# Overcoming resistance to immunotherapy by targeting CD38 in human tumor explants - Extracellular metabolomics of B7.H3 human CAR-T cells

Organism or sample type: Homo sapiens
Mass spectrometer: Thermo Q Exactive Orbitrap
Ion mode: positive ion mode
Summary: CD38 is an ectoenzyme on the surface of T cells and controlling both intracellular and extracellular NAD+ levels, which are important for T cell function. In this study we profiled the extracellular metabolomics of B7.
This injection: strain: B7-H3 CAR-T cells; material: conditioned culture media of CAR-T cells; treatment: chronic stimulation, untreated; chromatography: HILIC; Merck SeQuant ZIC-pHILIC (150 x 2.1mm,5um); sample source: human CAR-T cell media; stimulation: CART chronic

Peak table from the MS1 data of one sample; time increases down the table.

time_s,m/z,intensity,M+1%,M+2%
112,147.040,4.8e5,-,-
112,290.171,4.5e5,-,-
112,341.211,4.3e5,-,-
112,535.217,4.2e5,-,-
112,359.164,3.7e5,-,-
112,401.230,3.6e5,-,-
112,159.065,3.5e5,-,-
112,320.170,3.5e5,-,-
112,254.175,3.4e5,-,-
112,281.174,3.2e5,-,-
113,192.138,1.8e6,-,-
113,309.227,1.2e6,-,-
113,239.128,1.2e6,-,-
113,104.107,1.1e6,-,-
113,524.372,1.1e6,42,-
113,295.227,1.0e6,-,-
113,296.131,7.2e5,-,-
113,86.096,7.1e5,-,-
113,238.180,6.9e5,-,-
113,379.248,6.3e5,-,-
113,269.211,6.3e5,-,-
113,351.180,5.9e5,-,-
113,235.154,5.1e5,-,-
113,280.137,5.1e5,-,-
113,357.236,4.9e5,-,-
113,326.253,4.2e5,-,-
113,167.107,4.2e5,-,-
113,401.262,4.1e5,-,-
113,375.216,4.0e5,-,-
113,309.204,3.8e5,-,-
113,423.275,3.4e5,-,-
113,119.069,3.4e5,-,-
114,331.248,1.4e6,-,-
114,353.230,1.4e6,-,-
114,113.060,1.1e6,-,-
114,696.437,9.7e5,-,-
114,496.340,9.6e5,-,-
114,313.237,9.5e5,-,-
114,390.071,6.8e5,-,-
114,213.112,6.1e5,-,-
114,396.274,5.8e5,-,-
114,255.159,4.8e5,-,-
114,221.138,4.7e5,-,-
114,101.060,4.6e5,-,-
114,219.123,4.4e5,-,-
114,263.121,4.3e5,-,-
114,277.216,4.3e5,-,-
114,121.101,3.4e5,-,-
114,311.221,3.2e5,-,-
115,349.122,9.2e5,-,-
115,335.221,8.1e5,-,-
115,251.200,4.4e5,-,-
115,333.206,3.2e5,-,-
116,608.386,2.4e6,-,-
116,251.185,2.2e6,-,-
116,381.167,1.0e6,-,-
116,163.133,8.6e5,-,-
116,180.066,7.6e5,-,-
117,160.034,3.4e6,-,-
117,91.053,2.8e6,-,-
117,652.412,1.9e6,-,-
117,176.061,1.6e6,-,-
117,148.076,6.7e5,-,-
119,564.359,3.2e6,29,-
119,335.073,2.7e6,-,-
119,177.068,2.5e6,-,-
119,517.331,2.2e6,37,-
119,334.939,2.0e6,87,-
119,505.212,2.0e6,-,-
119,464.283,1.6e6,-,-
119,76.797,1.3e6,-,-
119,482.293,1.1e6,-,-
119,713.169,8.6e5,-,-
119,76.908,5.4e5,-,-
120,669.205,3.4e6,37,-
120,76.798,3.1e6,-,-
120,161.040,3.0e6,-,-
120,393.159,2.0e6,-,-
120,83.775,1.9e6,-,-
120,87.026,1.3e6,-,-
120,500.304,1.1e6,-,-
120,130.065,7.6e5,-,-
120,609.388,7.0e5,-,-
120,91.736,6.3e5,-,-
120,115.035,5.8e5,-,-
121,198.053,3.0e6,-,-
121,510.170,1.8e6,-,-
121,210.149,1.7e6,-,-
121,217.064,1.6e6,-,-
121,120.081,1.4e6,-,-
121,92.057,1.3e6,-,-
121,313.098,1.1e6,-,-
121,75.026,1.1e6,-,-
121,76.909,1.0e6,-,-
121,291.115,8.6e5,-,-
121,289.100,8.5e5,-,-
121,143.064,6.7e5,-,-
122,182.025,1.4e6,-,-
122,100.021,1.1e6,-,-
122,707.160,8.1e5,-,-
122,399.118,8.0e5,-,-
123,159.988,2.0e6,-,-
123,521.337,9.4e5,-,-
123,159.092,4.7e5,-,-
124,379.070,1.7e6,-,-
124,85.076,1.5e6,-,-
124,375.098,1.1e6,-,-
124,307.165,9.5e5,-,-
124,371.227,9.2e5,-,-
124,221.165,7.8e5,-,-
124,496.340,7.1e5,-,-
125,128.053,2.7e6,-,-
125,174.058,2.6e6,-,-
125,414.301,2.3e6,31,-
125,432.311,2.2e6,-,-
125,665.208,1.4e6,-,-
125,367.176,1.4e6,-,-
125,244.191,1.1e6,-,-
125,335.145,8.9e5,-,-
125,252.098,4.4e5,-,-
125,77.281,4.0e5,-,-
127,353.047,3.2e6,19,-
127,450.322,2.6e6,-,-
127,347.083,2.0e6,-,-
127,349.183,1.3e6,-,-
127,617.246,1.2e6,-,-
127,136.076,1.0e6,-,-
127,467.348,6.1e5,-,-
127,393.209,4.7e5,-,-
128,193.144,2.7e6,-,-
128,199.097,2.6e6,-,-
128,226.180,2.0e6,-,-
128,293.113,1.9e6,-,-
128,212.128,1.5e6,-,-
128,263.121,1.4e6,-,-
128,533.326,1.4e6,-,-
128,280.165,6.9e5,-,-
128,366.148,6.5e5,-,-
128,313.237,4.9e5,-,-
128,154.123,4.7e5,-,-
129,327.201,3.1e6,-,-
129,135.102,1.9e6,-,-
129,329.093,1.9e6,-,-
129,250.155,1.2e6,-,-
129,151.050,7.3e5,-,-
129,211.144,7.0e5,-,-
129,349.258,6.7e5,-,-
129,231.149,5.9e5,-,-
129,330.145,5.5e5,-,-
129,345.067,5.3e5,-,-
129,126.103,4.5e5,-,-
129,202.119,4.3e5,-,-
129,273.091,3.4e5,-,-
130,508.176,3.1e6,27,-
130,98.071,2.0e6,-,-
130,253.143,1.7e6,-,-
130,321.090,1.7e6,-,-
130,233.124,1.3e6,-,-
130,156.139,1.3e6,-,-
130,339.155,1.2e6,-,-
130,101.071,1.0e6,-,-
130,449.136,1.0e6,-,-
130,97.076,9.4e5,-,-
130,232.108,9.3e5,-,-
130,534.312,8.0e5,-,-
130,125.082,7.2e5,-,-
130,263.139,6.3e5,-,-
130,165.113,5.9e5,-,-
130,212.164,5.8e5,-,-
130,128.082,5.3e5,-,-
130,316.248,5.3e5,-,-
130,293.149,5.1e5,-,-
130,368.095,5.1e5,-,-
130,225.124,4.8e5,-,-
130,510.319,4.7e5,-,-
130,230.129,4.5e5,-,-
130,144.113,3.8e5,-,-
130,150.103,3.6e5,-,-
130,279.170,3.4e5,-,-
131,183.077,2.7e6,-,-
131,446.260,2.3e6,-,-
131,212.101,1.9e6,-,-
131,137.082,1.9e6,-,-
131,305.157,1.4e6,-,-
131,490.286,1.4e6,-,-
131,231.113,1.3e6,-,-
131,140.082,1.2e6,-,-
131,153.102,1.1e6,-,-
131,179.093,1.1e6,-,-
131,190.098,1.1e6,-,-
131,229.155,1.1e6,-,-
131,466.316,1.0e6,-,-
131,151.098,9.6e5,-,-
131,154.098,8.9e5,-,-
131,136.087,8.8e5,-,-
131,237.160,8.8e5,-,-
131,163.098,8.7e5,-,-
131,226.071,8.3e5,-,-
131,193.109,8.0e5,-,-
131,302.233,7.8e5,-,-
